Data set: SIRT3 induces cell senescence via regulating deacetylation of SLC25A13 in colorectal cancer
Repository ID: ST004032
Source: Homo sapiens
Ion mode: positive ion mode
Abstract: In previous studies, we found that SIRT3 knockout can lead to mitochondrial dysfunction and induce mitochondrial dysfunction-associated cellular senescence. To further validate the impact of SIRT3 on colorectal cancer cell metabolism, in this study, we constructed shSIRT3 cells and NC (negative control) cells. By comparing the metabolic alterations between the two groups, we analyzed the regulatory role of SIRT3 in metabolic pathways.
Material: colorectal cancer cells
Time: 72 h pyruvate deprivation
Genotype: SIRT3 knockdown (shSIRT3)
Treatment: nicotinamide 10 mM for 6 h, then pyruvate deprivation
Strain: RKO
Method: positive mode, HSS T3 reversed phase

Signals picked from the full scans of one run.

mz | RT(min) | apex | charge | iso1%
238.1060 | 8.13 | 2.6e6 | - | -
360.1998 | 8.13 | 2.5e6 | - | -
187.1432 | 8.13 | 2.1e6 | - | -
267.0962 | 8.13 | 2.0e6 | - | -
230.1012 | 8.13 | 1.7e6 | - | -
370.1337 | 8.13 | 1.7e6 | - | -
623.4405 | 8.13 | 1.5e6 | - | -
419.1209 | 8.13 | 1.3e6 | - | -
507.2639 | 8.13 | 1.3e6 | - | -
526.3589 | 8.13 | 1.3e6 | - | -
330.2007 | 8.13 | 1.2e6 | - | -
258.6613 | 8.13 | 1.2e6 | - | -
234.0782 | 8.13 | 1.1e6 | - | -
351.2413 | 8.13 | 1.1e6 | 3 | 86
201.1223 | 8.13 | 1.1e6 | - | -
150.0543 | 8.13 | 7.2e5 | - | -
426.1478 | 8.13 | 6.2e5 | - | -
217.1035 | 8.14 | 4.6e6 | - | -
470.7197 | 8.14 | 3.9e6 | 2 | 75
709.7874 | 8.14 | 3.2e6 | - | -
621.4406 | 8.14 | 3.0e6 | - | -
828.0847 | 8.14 | 2.9e6 | - | -
480.7084 | 8.14 | 2.8e6 | - | -
434.7778 | 8.14 | 2.7e6 | 2 | 50
189.1225 | 8.14 | 2.6e6 | - | -
710.3599 | 8.14 | 2.5e6 | - | -
621.3161 | 8.14 | 2.3e6 | - | -
279.6846 | 8.14 | 2.2e6 | - | -
346.2204 | 8.14 | 2.1e6 | - | -
827.9172 | 8.14 | 1.9e6 | - | -
826.2570 | 8.14 | 1.7e6 | - | -
263.9338 | 8.14 | 1.7e6 | - | -
169.0963 | 8.14 | 1.6e6 | - | -
252.0885 | 8.14 | 1.6e6 | - | -
552.2505 | 8.14 | 1.4e6 | - | -
203.1381 | 8.14 | 1.4e6 | - | -
224.0800 | 8.14 | 1.3e6 | - | -
252.6764 | 8.14 | 1.3e6 | - | -
436.2266 | 8.14 | 1.2e6 | - | -
826.0882 | 8.14 | 1.1e6 | - | -
